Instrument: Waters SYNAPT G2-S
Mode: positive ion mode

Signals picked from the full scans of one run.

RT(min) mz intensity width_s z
13.61 182.174 4.2e2 12 -
13.61 115.356 4.1e2 12 -
13.62 115.926 3.7e2 10 -
13.64 182.999 4.5e2 13 -
13.64 115.632 3.7e2 19 -
13.64 115.379 3.5e2 9 -
13.64 115.782 3.1e2 8 -
13.66 120.597 4.3e2 13 -
13.66 115.655 3.1e2 13 -
13.67 115.324 4.3e2 15 -
13.71 375.096 3.4e2 20 -
13.71 226.179 3.2e2 20 -
13.71 115.853 3.0e2 9 -
13.71 129.101 2.6e2 11 -
13.74 115.696 3.8e2 7 -
13.74 115.772 3.4e2 9 -
13.75 487.155 4.2e2 24 -
13.75 182.971 3.8e2 11 -
13.75 179.990 2.8e2 14 -
13.77 181.976 3.7e2 8 -
13.77 471.182 3.1e2 12 -
13.79 177.957 4.3e2 17 -
13.79 213.071 4.1e2 10 -
13.79 573.190 3.1e2 24 -
13.79 557.219 2.3e2 17 -
13.81 212.237 4.9e2 37 -
13.81 156.065 3.3e2 33 -
13.81 209.153 2.3e2 9 -
13.82 313.139 3.8e2 17 -
13.82 138.055 2.5e2 19 -
13.84 306.306 4.8e2 49 -
13.84 285.333 3.5e2 15 -
13.84 745.261 2.4e2 6 -
13.84 659.224 1.6e2 7 -
13.86 182.191 2.5e2 5 -
13.86 227.110 2.2e2 10 -
13.86 243.969 1.8e2 9 -
13.86 693.179 1.5e2 17 -
13.87 832.247 3.8e2 7 -
13.87 241.271 2.8e2 25 -
13.87 346.307 2.3e2 8 -
13.87 199.180 2.1e2 19 -
13.89 268.299 3.0e2 13 -
13.89 159.008 1.8e2 9 -
13.89 800.242 1.6e2 6 -
13.89 338.877 1.5e2 6 -
13.91 228.089 3.3e2 22 -
13.91 611.175 2.1e2 12 -
13.91 376.359 1.7e2 12 -
13.93 355.068 2.4e2 6 -
13.93 326.377 2.0e2 19 -
13.93 459.196 1.8e2 10 -
13.94 413.262 1.9e2 16 -
13.94 764.638 1.8e2 17 -
13.94 470.269 1.5e2 7 -
13.96 348.324 3.1e2 28 -
13.96 111.091 2.4e2 20 -
13.96 170.080 1.5e2 35 -
13.96 688.189 1.4e2 11 -
14.01 230.247 2.6e2 11 -
14.01 429.239 2.4e2 22 -
14.02 459.473 3.4e2 18 -
14.02 175.119 1.4e2 16 -
14.04 281.048 3.2e2 6 -
14.06 762.218 4.0e2 19 1
14.06 149.022 2.8e2 5 -
14.07 170.129 2.1e2 12 -
14.07 836.221 1.6e2 13 -
14.07 368.423 1.5e2 9 -
14.07 751.216 1.4e2 9 -
14.09 136.932 2.6e2 7 -
14.09 120.954 2.4e2 7 -
14.14 761.230 1.6e2 17 -
14.16 401.120 2.3e2 13 -
14.16 341.017 2.0e2 40 -
14.16 542.563 1.8e2 27 -
14.18 281.051 3.7e2 12 -
14.18 516.540 2.1e2 22 -
14.19 354.284 1.9e2 18 -
14.23 752.227 1.8e2 10 -
14.25 687.209 1.4e2 13 -
14.27 268.301 2.5e2 11 -
14.27 487.498 2.2e2 8 -
14.29 611.178 4.3e2 21 -
14.29 820.737 2.1e2 14 -
14.29 356.073 1.5e2 11 -
14.31 789.626 1.9e2 10 -
14.31 241.273 1.7e2 14 -
14.33 782.724 3.6e2 5 -
14.33 768.700 2.4e2 7 -
14.33 170.129 2.0e2 17 -
14.33 225.010 1.7e2 8 -
14.33 346.307 1.6e2 7 -
14.33 780.707 1.5e2 12 -
14.34 817.668 3.6e2 15 1
14.34 831.675 3.2e2 8 -
14.34 355.071 3.0e2 7 -
14.34 803.650 2.6e2 10 -
14.34 834.750 2.3e2 12 -
14.34 821.740 1.8e2 4 -
